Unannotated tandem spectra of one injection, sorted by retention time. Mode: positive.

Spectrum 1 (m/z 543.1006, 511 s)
135.1169:0.015;167.0577:0.016;225.0572:0.032;225.0744:0.025;227.0401:0.041;257.2629:0.012
277.0057:0.013;282.0523:0.022;283.0448:0.014;299.0653:0.042;301.0682:0.033;385.9434:0.012
503.3014:0.014;543.1003:1.000

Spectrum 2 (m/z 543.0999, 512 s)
122.9788:0.042;223.8873:0.052;225.0490:0.035;227.0403:0.063;232.9847:0.062;258.9527:0.065
282.0498:0.082;298.1512:0.046;301.0551:0.058;352.8002:0.057;435.1545:0.046;497.2669:0.047
541.4522:0.046;543.1036:1.000

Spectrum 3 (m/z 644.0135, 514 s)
136.1196:0.669;150.0970:0.729;151.1423:0.669;164.8761:0.444;224.0626:0.411;334.3075:0.470
367.0507:0.643;500.4759:0.464;501.4829:0.490;516.4625:0.430;518.4927:1.000;519.5011:0.603
520.5021:0.576;529.1284:0.450

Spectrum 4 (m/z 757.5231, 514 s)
184.0718:0.075;190.9006:0.115;215.1406:0.069;250.0830:0.076;466.1172:0.090;591.4631:0.068
616.4300:0.081;617.5641:0.064;619.5355:0.066;621.4029:0.077;623.4643:0.082;710.4906:0.065
754.5603:0.065;757.5168:1.000

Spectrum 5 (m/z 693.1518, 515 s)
129.0566:0.126;135.1148:0.101;162.8805:0.110;164.1483:0.106;184.0697:0.148;222.0828:0.101
227.0360:0.115;289.2189:0.151;355.0516:0.097;373.1626:0.122;393.3415:0.101;412.2349:0.105
489.8445:0.111;693.1510:1.000

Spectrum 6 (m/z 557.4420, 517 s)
108.0939:0.046;190.9048:0.072;192.0298:0.062;249.1482:0.069;282.3098:0.053;285.0460:0.061
348.0225:0.063;391.2823:0.063;399.4232:0.050;441.4630:0.054;479.2675:0.044;479.3282:0.046
537.3913:0.037;557.4438:1.000

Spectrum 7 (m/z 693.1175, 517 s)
140.0744:0.161;146.9162:0.121;146.9937:0.149;148.0054:0.112;172.9906:0.136;190.9048:0.190
198.8673:0.105;288.9653:0.099;359.2563:0.110;382.2577:0.114;386.2850:0.105;387.2268:0.103
634.4662:0.105;693.1204:1.000

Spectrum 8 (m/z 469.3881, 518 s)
185.0904:0.056;213.1654:0.044;244.1371:0.032;294.3189:0.050;362.2773:0.032;411.2410:0.053
435.8106:0.032;450.0980:0.047;466.4328:0.059;467.8459:0.031;469.3863:1.000

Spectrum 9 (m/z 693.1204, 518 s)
125.0931:0.086;184.0778:0.144;191.1846:0.116;210.0504:0.110;218.0782:0.083;259.1000:0.094
286.2546:0.083;301.1444:0.085;332.9737:0.084;361.1795:0.082;389.2805:0.084;393.0878:0.087
469.2096:0.095;693.1163:1.000

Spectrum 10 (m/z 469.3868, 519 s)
110.1014:0.075;112.0735:0.102;114.0889:0.053;154.0802:0.076;242.2811:0.058;284.8067:0.046
294.3045:0.041;301.1665:0.086;323.0654:0.036;376.8236:0.074;395.8304:0.041;435.2499:0.066
469.3867:1.000

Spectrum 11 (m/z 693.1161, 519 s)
147.9986:0.148;148.0130:0.148;161.1340:0.196;211.1446:0.153;275.2744:0.134;284.8211:0.134
335.2172:0.148;353.9780:0.142;365.1212:0.198;411.2464:0.153;412.2481:0.146;478.8777:0.127
526.2709:0.161;693.1159:1.000

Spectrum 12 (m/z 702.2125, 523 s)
223.0648:0.553;225.0465:0.209;267.0014:0.167;281.0528:0.292;285.0092:0.421;299.0614:0.441
300.0655:0.145;341.0222:0.337;355.0698:1.000;356.0691:0.347;357.0660:0.214;359.0302:0.513
360.0284:0.156;429.0870:0.201

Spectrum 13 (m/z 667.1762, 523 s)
167.0543:0.420;221.0805:0.415;223.0634:0.384;225.0430:0.866;239.0986:0.753;281.0521:0.401
299.0660:0.365;341.0266:0.794;342.0188:0.382;355.0682:0.580;359.0272:1.000;360.0345:0.537
361.0176:0.324;622.0321:0.508

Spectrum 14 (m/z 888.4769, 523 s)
285.8245:0.064;289.9881:0.108;290.9785:0.096;304.0408:0.066;305.9801:1.000;306.9773:0.186
321.2883:0.070;394.2286:0.062;588.2714:0.094;630.5062:0.081;720.3728:0.061;727.4669:0.067
739.3571:0.061;888.4784:0.410

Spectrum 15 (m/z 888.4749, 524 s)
104.1046:0.053;172.9744:0.052;257.9926:0.056;268.0023:0.052;289.9853:0.132;305.9767:1.000
306.9796:0.244;307.9838:0.075;376.2117:0.056;427.2438:0.053;588.2737:0.099;721.6328:0.053
786.5330:0.074;888.4738:0.530

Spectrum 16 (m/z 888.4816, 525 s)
104.1067:0.090;107.9644:0.056;289.9843:0.119;305.9793:1.000;306.9794:0.101;335.1958:0.052
394.3413:0.053;588.2667:0.094;589.2611:0.048;604.4680:0.054;619.4946:0.052;727.4724:0.060
767.3456:0.049;888.4763:0.232

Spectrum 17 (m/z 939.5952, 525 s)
163.1013:0.035;190.9040:0.080;284.8184:0.040;377.3033:0.044;415.1696:0.081;461.3490:0.036
473.2372:0.043;528.3105:0.055;603.2939:0.036;639.3069:0.037;732.4100:0.043;798.4446:0.044
937.5859:0.059;939.5898:1.000

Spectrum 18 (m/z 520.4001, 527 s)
96.0451:0.200;103.0536:0.118;163.1072:0.179;191.1036:0.117;209.1299:0.152;232.1310:0.471
240.1292:0.120;250.1436:1.000;296.1526:0.206;297.1774:0.115;326.9709:0.125;389.2431:0.118
402.7705:0.153;441.8072:0.125

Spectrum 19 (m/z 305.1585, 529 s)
115.9652:0.083;121.1008:0.108;124.0861:0.171;212.1281:0.128;221.1790:0.123;305.1574:1.000

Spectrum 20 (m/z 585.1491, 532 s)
107.0878:0.147;151.0418:0.115;254.2574:0.133;269.9509:0.133;309.9664:0.155;475.9887:0.137
484.2321:0.197;543.0955:0.511;544.1161:0.214;545.1174:0.162;546.1110:0.147;558.0201:0.720
583.3903:0.152;585.1439:1.000

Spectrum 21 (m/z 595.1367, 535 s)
223.0656:0.181;225.0449:0.294;266.9974:0.275;281.0521:1.000;282.0544:0.180;283.0497:0.192
285.0087:0.239;297.0828:0.079;299.0616:0.886;300.0625:0.492;301.0602:0.160;355.0723:0.424
356.0721:0.115;357.0657:0.124

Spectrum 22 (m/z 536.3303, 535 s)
253.0347:0.102;254.0457:0.154;282.2784:0.159;285.0013:0.143;299.3181:0.105;302.8308:0.084
309.1105:0.643;310.1150:0.194;314.8370:0.100;317.1476:0.099;365.1683:1.000;383.1728:0.085
426.7924:0.117;515.2490:0.109

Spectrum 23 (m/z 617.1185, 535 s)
223.0690:0.032;225.0442:0.038;226.0426:0.027;227.0431:0.051;281.0526:0.028;283.0508:0.046
299.0620:0.031;301.0608:0.035;355.0722:0.036;356.0699:0.039;357.0756:0.049;477.9867:0.044
540.0129:0.046;617.1185:1.000

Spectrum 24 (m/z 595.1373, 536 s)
207.0334:0.134;223.0656:0.307;225.0459:0.355;265.0163:0.113;266.9996:0.201;281.0504:0.512
283.0492:0.134;285.0091:0.166;299.0621:1.000;300.0645:0.325;301.0575:0.080;355.0686:0.704
356.0715:0.231;357.0702:0.160

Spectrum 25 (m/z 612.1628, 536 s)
207.0293:0.153;223.0651:0.563;224.0676:0.139;225.0457:0.372;227.0385:0.113;281.0500:0.467
285.0103:0.267;286.0133:0.144;297.0840:0.159;299.0627:1.000;300.0610:0.379;301.0605:0.184
355.0788:0.506;356.0754:0.396

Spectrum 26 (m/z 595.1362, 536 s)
207.0340:0.185;223.0646:0.448;225.0425:0.534;226.0428:0.130;267.0038:0.166;281.0525:0.539
282.0524:0.177;285.0121:0.270;299.0611:1.000;300.0631:0.257;301.0588:0.170;355.0705:0.468
356.0723:0.173;357.0669:0.147

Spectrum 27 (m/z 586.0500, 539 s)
109.1002:0.169;150.0550:0.117;177.1289:0.114;188.9062:0.144;227.9189:0.227;245.9404:0.123
250.2591:0.138;254.1518:0.125;368.6888:0.135;379.3094:0.121;421.3578:0.165;542.1946:0.133
558.0142:1.000;586.0543:0.210

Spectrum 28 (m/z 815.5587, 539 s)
184.0737:0.609;190.9029:0.175;333.9729:0.120;339.1068:0.105;339.2482:0.115;342.7869:0.130
381.3173:0.112;390.1945:0.099;434.2354:0.140;483.1747:0.123;483.2419:0.120;644.4760:0.105
646.8597:0.118;815.5618:1.000

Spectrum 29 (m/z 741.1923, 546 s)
149.0449:0.355;167.0567:0.434;221.0846:0.279;225.0475:0.265;281.0514:0.614;282.0544:0.249
299.0645:1.000;300.0608:0.344;301.0573:0.161;341.0236:0.260;355.0732:0.232;359.0290:0.332
361.0312:0.171;415.0396:0.288

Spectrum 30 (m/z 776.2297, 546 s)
223.0659:0.467;266.9986:0.225;281.0497:0.301;285.0083:0.298;299.0604:0.499;300.0594:0.184
341.0178:0.205;355.0687:1.000;356.0748:0.306;357.0695:0.160;359.0300:0.333;360.0240:0.193
371.0992:0.194;429.0937:0.166

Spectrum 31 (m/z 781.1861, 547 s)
184.0750:0.182;210.0376:0.061;269.9905:0.060;287.0099:0.095;299.0628:0.067;299.0938:0.062
300.0611:0.074;355.0700:0.133;356.0729:0.087;357.0637:0.073;430.0945:0.111;431.0840:0.068
432.0934:0.066;781.1835:1.000

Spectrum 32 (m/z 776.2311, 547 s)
167.0581:0.391;196.0761:0.337;223.0663:0.609;281.0542:0.407;285.0095:0.429;297.0840:0.747
299.0557:0.570;300.0580:0.272;341.0129:0.540;355.0702:1.000;356.0669:0.564;359.0271:0.611
361.0392:0.333;373.0987:0.292

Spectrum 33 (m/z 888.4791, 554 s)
104.1081:0.137;146.9859:0.144;173.0812:0.126;181.9567:0.106;230.9101:0.113;303.9910:0.137
305.2805:0.106;305.9797:1.000;306.9811:0.328;387.2888:0.118;593.3487:0.114;692.4667:0.108
727.4569:0.134;888.4840:0.436

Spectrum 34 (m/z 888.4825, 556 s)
104.1067:0.212;184.0773:0.116;190.9040:0.178;289.9797:0.119;303.9905:0.121;305.9803:1.000
306.0348:0.143;306.9577:0.099;306.9817:0.284;589.2690:0.140;661.5209:0.100;703.3135:0.110
718.3049:0.124;888.4790:0.513

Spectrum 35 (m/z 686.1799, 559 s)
223.0621:0.622;224.0649:0.169;225.0412:0.445;266.9985:0.237;281.0504:0.236;285.0089:0.261
297.0790:0.208;299.0593:0.626;300.0599:0.224;341.0158:0.212;355.0686:1.000;356.0656:0.582
371.1034:0.193;429.0877:0.280

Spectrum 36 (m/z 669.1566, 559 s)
223.0637:0.523;225.0421:0.286;266.9959:0.268;281.0492:0.385;282.0475:0.135;285.0070:0.533
299.0629:0.649;341.0236:0.183;355.0700:1.000;356.0746:0.211;357.0742:0.211;359.0311:0.229
373.0854:0.127;429.1006:0.137

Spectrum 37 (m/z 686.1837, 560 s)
207.0311:0.161;223.0642:0.441;225.0444:0.392;266.9973:0.135;281.0515:0.298;285.0101:0.247
299.0616:0.714;300.0663:0.141;301.0647:0.167;355.0695:1.000;356.0697:0.388;357.0694:0.206
359.0303:0.144;429.0949:0.187

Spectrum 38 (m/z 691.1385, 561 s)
96.9923:0.033;223.0718:0.081;224.0628:0.059;226.0395:0.036;283.0905:0.042;299.0623:0.053
300.0543:0.037;301.0600:0.039;355.0769:0.040;357.0700:0.128;358.0748:0.055;359.0700:0.048
549.4889:0.032;691.1388:1.000

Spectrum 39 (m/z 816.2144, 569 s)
149.0454:0.173;167.0557:0.278;207.0335:0.142;221.0870:0.211;239.0917:0.374;281.0512:0.317
282.0508:0.201;285.0137:0.251;299.0648:0.513;341.0181:0.188;355.0703:1.000;356.0766:0.219
359.0244:0.159;415.0318:0.152

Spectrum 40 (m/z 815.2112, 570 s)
147.0650:0.213;149.0464:0.220;167.0570:0.235;225.0441:0.259;239.0949:0.625;240.0996:0.263
266.9997:0.201;281.0546:0.330;285.0095:0.260;299.0628:0.517;355.0716:1.000;356.0772:0.282
359.0297:0.281;415.0384:0.273

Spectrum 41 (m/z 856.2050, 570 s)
223.0659:0.133;283.0519:0.164;285.0083:0.152;299.0602:0.206;301.0520:0.159;343.0157:0.160
355.0696:0.264;356.0701:0.374;357.0690:0.365;359.0334:0.244;360.0325:0.157;361.0196:0.161
373.0957:0.166;856.2083:1.000

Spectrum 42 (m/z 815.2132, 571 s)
147.0687:0.338;167.0558:0.308;184.0676:0.251;221.0854:0.505;225.0447:0.345;239.0971:0.475
285.0082:0.306;299.0622:0.615;341.0171:0.244;355.0699:1.000;356.0713:0.313;357.0696:0.332
359.0254:0.316;415.0298:0.252

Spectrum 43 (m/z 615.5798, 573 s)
149.1304:0.172;227.0881:0.133;239.1973:0.081;303.9857:0.058;309.1349:0.110;336.2000:0.118
337.3712:0.092;355.0768:0.058;530.0449:0.053;540.0300:0.110;553.0004:0.061;573.3616:0.145
613.4685:0.096;615.5886:1.000

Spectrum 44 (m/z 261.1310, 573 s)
199.1242:0.093;201.0699:0.052;202.9003:0.054;219.0066:0.111;222.8593:0.078;230.8585:0.106
261.1314:1.000

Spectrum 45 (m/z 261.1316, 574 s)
147.0921:0.053;164.1097:0.102;204.0687:0.080;227.1378:0.118;238.8799:0.078;261.1322:1.000

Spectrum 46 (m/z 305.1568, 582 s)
97.0619:0.321;136.0754:0.160;188.8849:0.169;199.1156:0.143;216.8819:0.152;233.8948:0.096
235.9026:0.107;250.1889:0.297;251.9012:0.122;265.8948:0.056;305.1551:1.000

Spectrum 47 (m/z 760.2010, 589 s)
223.0626:1.000;224.0700:0.172;225.0473:0.193;281.0513:0.221;285.0107:0.268;286.0099:0.165
299.0620:0.907;355.0713:0.995;356.0709:0.542;357.0686:0.349;359.0303:0.242;371.1025:0.206
429.0919:0.302;430.0960:0.208

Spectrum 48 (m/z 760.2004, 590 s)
223.0594:0.286;225.0405:0.146;226.0657:0.120;266.9963:0.120;281.0488:0.286;285.0130:0.292
286.9034:0.145;299.0642:0.524;341.0116:0.199;355.0690:1.000;357.0694:0.250;359.0302:0.156
371.0962:0.140;384.2130:0.115

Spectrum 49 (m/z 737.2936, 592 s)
149.0469:0.083;163.1502:0.094;165.1649:0.089;287.1529:0.089;305.0583:0.078;345.1403:0.094
411.2509:0.157;457.2520:0.252;509.3450:0.102;569.3226:0.141;569.3735:1.000;570.3836:0.419
656.1055:0.078;660.5518:0.089

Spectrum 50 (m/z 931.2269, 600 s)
281.0545:0.156;283.0537:0.154;285.0072:0.190;285.0532:0.138;286.9989:0.156;299.0611:0.160
341.0215:0.145;355.0884:0.389;356.0739:0.265;357.0706:0.228;361.0183:0.204;417.0548:0.168
929.2209:0.740;931.2265:1.000

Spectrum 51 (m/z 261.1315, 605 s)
105.0710:0.132;115.9652:0.208;173.0040:0.118;182.9870:0.159;192.8718:0.063;194.8712:0.096
210.8857:0.083;215.8996:0.112;216.1334:0.099;233.8990:0.124;238.8759:0.096;241.1456:0.098
258.8288:0.048;261.1313:1.000

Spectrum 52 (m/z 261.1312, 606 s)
115.9659:0.084;126.9639:0.086;133.9724:0.093;147.0688:0.113;151.9870:0.073;161.0954:0.080
185.0438:0.078;186.0453:0.084;197.9507:0.092;228.9069:0.078;235.8975:0.089;246.8972:0.073
259.1160:0.124;261.1308:1.000

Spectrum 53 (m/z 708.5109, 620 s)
358.2106:0.113;439.2019:0.200;495.2704:0.851;496.2744:0.417;519.2586:0.125;551.3295:0.995
551.4002:0.153;552.3329:0.791;553.3260:0.120;607.3965:1.000;608.3856:0.378;641.9233:0.112
663.4573:0.721;664.4625:0.335

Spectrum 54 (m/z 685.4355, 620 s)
496.2778:0.006;685.4391:1.000

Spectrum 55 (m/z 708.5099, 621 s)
439.1999:0.151;440.2048:0.043;495.2640:0.928;496.2711:0.340;551.3263:1.000;552.3306:0.343
553.3374:0.078;607.3905:0.918;608.3911:0.463;609.3900:0.050;663.4502:0.550;664.4493:0.269
665.4646:0.065

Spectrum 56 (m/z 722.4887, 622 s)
439.2006:0.041;495.2635:0.171;496.2662:0.048;551.3282:0.193;552.3312:0.041;607.3887:0.129
608.4009:0.040;663.4498:0.084;685.4346:1.000;686.4340:0.053

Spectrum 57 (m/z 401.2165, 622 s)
115.9637:0.159;117.9607:0.154;135.9676:0.132;149.9851:0.136;248.0874:0.184;271.0965:0.127
309.9808:0.122;339.9850:0.131;352.6776:1.000;353.1827:0.465;353.6790:0.314;354.6748:0.274
367.9957:0.126;399.3307:0.123

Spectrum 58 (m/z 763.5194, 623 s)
101.0751:0.272;172.0399:0.079;184.0734:1.000;185.0656:0.104;275.2086:0.122;298.0447:0.098
299.0636:0.080;321.2309:0.106;334.8262:0.074;404.9902:0.086;635.5681:0.072;663.3309:0.096
717.9870:0.073;721.3855:0.076

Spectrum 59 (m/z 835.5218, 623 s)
117.9609:0.141;173.0775:1.000;176.1176:0.141;225.0445:0.165;280.0504:0.136;299.0859:0.145
300.0520:0.218;301.0835:0.125;355.0710:0.488;431.0890:0.266;503.0050:0.133;547.6481:0.160
685.4197:0.130;712.2725:0.148

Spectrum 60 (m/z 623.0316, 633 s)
267.9477:0.135;274.9278:0.130;287.9440:0.124;331.9536:0.243;349.9611:0.153;393.9692:0.234
415.9707:0.223;455.9869:0.153;475.9980:0.195;477.9855:0.422;540.0076:1.000;541.0029:0.130
558.0194:0.259;623.0306:0.999

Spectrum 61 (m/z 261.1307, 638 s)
105.0746:0.093;198.0984:0.051;202.8582:0.077;204.8680:0.094;208.8791:0.088;251.9085:0.104
261.1316:1.000

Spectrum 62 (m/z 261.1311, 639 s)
115.9644:0.123;174.8660:0.080;204.0412:0.081;210.8875:0.135;212.0191:0.083;228.8947:0.118
246.9177:0.107;261.1326:1.000

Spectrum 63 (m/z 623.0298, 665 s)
183.0322:0.145;205.0484:0.182;269.9827:0.225;290.9244:0.234;393.9725:0.429;413.9736:0.175
416.9823:0.174;475.9900:0.337;477.9945:0.709;540.0047:0.855;558.0223:0.311;620.4002:0.146
621.4168:0.353;623.0350:1.000

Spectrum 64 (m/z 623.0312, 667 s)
99.9923:0.158;115.9646:0.165;271.9875:0.146;289.9479:0.138;291.9438:0.175;370.9563:0.171
379.1404:0.142;415.9784:0.298;476.0024:0.242;477.9897:0.317;540.0129:0.790;558.0270:0.307
621.4247:0.154;623.0350:1.000

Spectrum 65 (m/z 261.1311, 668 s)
117.0471:0.122;148.1205:0.075;174.1143:0.115;185.8858:0.093;191.1174:0.100;220.9070:0.089
230.8678:0.082;238.8833:0.179;261.1287:1.000

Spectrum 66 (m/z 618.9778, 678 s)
140.0658:0.344;158.9680:0.347;177.0481:0.260;272.0698:0.238;283.0206:0.273;346.2147:0.325
413.2631:0.228;416.9451:0.289;424.1324:0.309;475.9807:0.360;481.1799:0.235;540.0020:1.000
553.1294:0.267;558.0262:0.775

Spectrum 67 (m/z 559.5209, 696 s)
129.0661:0.267;212.9632:0.153;218.9178:0.169;222.9708:0.134;238.9050:0.186;254.9337:0.155
271.1017:0.141;273.0701:0.155;273.1507:0.236;281.0146:0.153;323.9868:0.151;450.9737:0.174
515.3314:0.163;559.5183:1.000

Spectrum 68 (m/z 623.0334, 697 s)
243.9473:0.276;287.9538:0.239;291.9421:0.216;331.9451:0.208;393.9793:0.218;413.9789:0.333
455.9854:0.344;457.9982:0.245;476.0070:0.251;477.9858:0.720;540.0052:1.000;558.0107:0.461
620.3701:0.253;623.0375:0.702

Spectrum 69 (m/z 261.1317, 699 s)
117.9604:0.054;122.0851:0.120;160.0824:0.058;191.1069:0.173;192.8790:0.136;261.1294:1.000

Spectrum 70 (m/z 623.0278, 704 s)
202.9383:0.384;276.0258:0.343;283.0163:0.367;297.0565:0.318;350.9356:0.318;436.9872:0.434
455.9742:0.311;475.9943:0.538;540.0090:0.937;541.0182:0.514;558.0115:0.594;574.3467:0.339
621.4324:0.336;623.0353:1.000

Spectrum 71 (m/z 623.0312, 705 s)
246.0111:0.101;253.0332:0.118;277.0829:0.099;413.9752:0.109;415.9775:0.269;426.1464:0.103
455.9870:0.156;475.9924:0.220;478.0072:0.139;478.9794:0.140;514.2363:0.118;540.0082:0.629
558.0181:0.246;623.0290:1.000

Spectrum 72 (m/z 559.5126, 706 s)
161.0314:0.145;172.9759:0.168;176.0703:0.158;205.0427:0.153;215.0497:0.174;230.0192:0.206
257.0027:0.177;281.1627:0.179;293.9023:0.141;321.0564:0.208;352.9181:0.153;355.0888:0.168
357.0066:0.156;559.5098:1.000

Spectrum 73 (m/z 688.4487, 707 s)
115.9612:0.126;204.9894:0.140;226.9484:0.140;330.9636:0.112;342.2294:0.131;359.9412:0.116
381.0126:0.141;406.2019:1.000;407.1983:0.194;419.0153:0.204;434.2256:0.174;436.2180:0.118
449.1593:0.158;516.9670:0.124

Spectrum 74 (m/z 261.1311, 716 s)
186.0543:0.308;203.1256:0.133;211.8882:0.144;221.1329:0.173;233.1401:0.172;259.2234:0.119
261.1307:1.000

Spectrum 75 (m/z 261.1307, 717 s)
108.0458:0.091;111.0767:0.157;147.0786:0.145;160.0794:0.106;191.9677:0.111;203.0999:0.151
204.1323:0.094;238.8839:0.066;261.1299:1.000

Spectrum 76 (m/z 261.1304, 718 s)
149.9172:0.078;150.1254:0.079;151.0686:0.080;175.0988:0.097;184.0872:0.039;202.8744:0.059
232.1714:0.071;261.1317:1.000

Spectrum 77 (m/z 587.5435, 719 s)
154.9940:0.056;158.9638:0.080;162.9993:0.072;176.0626:0.138;214.0135:0.056;216.9222:0.128
226.9492:0.056;231.9708:0.058;251.0106:0.057;314.0991:0.057;315.1376:0.085;317.2097:0.083
323.1647:0.066;587.5493:1.000

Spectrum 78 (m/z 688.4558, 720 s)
115.9644:0.291;220.8959:0.167;226.9508:0.223;227.1148:0.144;244.0506:0.133;308.9504:0.144
400.1997:0.176;406.2015:1.000;406.2715:0.156;407.2065:0.189;415.2206:0.218;481.2641:0.135
685.4414:0.155;688.4625:0.477

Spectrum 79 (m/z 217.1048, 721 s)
123.0791:0.129;158.0959:0.106;217.1049:1.000

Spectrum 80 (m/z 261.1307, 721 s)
117.9595:0.075;136.1104:0.028;162.0999:0.043;168.0691:0.060;203.1590:0.039;245.1576:0.054
261.1313:1.000

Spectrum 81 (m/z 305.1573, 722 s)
247.1101:0.093;303.1402:0.118;305.1610:1.000

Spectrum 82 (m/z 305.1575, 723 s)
189.0263:0.092;232.9528:0.065;239.0341:0.090;261.2489:0.078;303.1413:0.052;305.1587:1.000

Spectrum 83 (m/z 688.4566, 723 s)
200.9550:0.144;223.0952:0.112;226.9476:0.098;236.0936:0.130;302.9720:0.097;358.9542:0.158
359.0244:0.105;368.9555:0.111;406.2020:1.000;407.2009:0.156;518.2678:0.112;686.4682:0.097
686.7164:0.104;688.4584:0.700

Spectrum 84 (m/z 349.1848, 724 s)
162.9854:0.051;182.8922:0.079;206.9821:0.087;209.0736:0.037;213.0186:0.187;240.2938:0.036
252.0248:0.088;253.1499:0.105;291.1490:0.077;347.1288:0.105;347.1710:0.284;349.1837:1.000

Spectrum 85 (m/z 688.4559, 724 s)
168.8992:0.108;175.0379:0.099;176.0671:0.127;205.0480:0.106;227.0183:0.101;262.0739:0.096
330.9817:0.112;384.2320:0.097;406.2012:1.000;407.1955:0.295;407.2463:0.097;418.9873:0.117
520.2567:0.121;688.4584:0.345

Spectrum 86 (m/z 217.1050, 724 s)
117.0572:0.111;174.1226:0.058;213.8515:0.060;215.1533:0.076;217.1046:1.000

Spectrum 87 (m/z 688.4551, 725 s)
130.9650:0.084;158.9636:0.075;184.0109:0.059;217.1082:0.069;316.9796:0.066;332.9628:0.102
406.1981:1.000;407.2018:0.172;408.2064:0.130;452.9803:0.078;503.0855:0.080;529.2695:0.055
640.4120:0.067;688.4547:0.460

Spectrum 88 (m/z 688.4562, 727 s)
120.9842:0.050;122.9818:0.054;206.8906:0.040;216.9201:0.075;406.1993:1.000;407.2086:0.141
408.1906:0.047;543.1785:0.041;544.2760:0.041;688.4575:0.323

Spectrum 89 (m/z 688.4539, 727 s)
406.1177:0.041;406.2014:1.000;407.2077:0.168;408.1616:0.049;408.1945:0.143;688.4565:0.773

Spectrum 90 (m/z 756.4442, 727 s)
180.0329:0.120;213.9558:0.140;226.9550:0.202;264.8523:0.121;302.8580:0.105;329.9149:0.108
359.1077:0.141;406.1985:0.478;524.9207:0.138;688.4539:1.000;689.4645:0.291;690.4714:0.170
697.3010:0.130;734.0399:0.124

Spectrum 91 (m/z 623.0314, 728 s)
227.9226:0.083;290.9263:0.118;393.9652:0.116;413.9839:0.150;415.9710:0.187;455.9948:0.251
475.9943:0.252;477.9888:0.452;540.0068:1.000;540.0919:0.078;541.0046:0.161;558.0159:0.306
621.4154:0.083;623.0334:0.830

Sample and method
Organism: Oculina patagonica
Instrument: maXis
Study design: Oculina patagonica corals and the pathogens Vibrio mediterranei and Vibrio coralliilyticus were studied alone and together, in petri-dish cultures and in coral experiments at 20 and 28 °C. Corals were uninfected, infected, or exposed to vibrios enclosed in dialysis membranes. The aim was to see how Vibrio competition changes coral metabolomes.
Treatment: V. mediterranei alone in membrane
Setting: 28 °C
Material: coral tissue
Method: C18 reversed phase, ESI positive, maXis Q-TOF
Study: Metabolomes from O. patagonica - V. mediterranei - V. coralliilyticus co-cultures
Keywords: Coral, vibrio, Coral bleaching
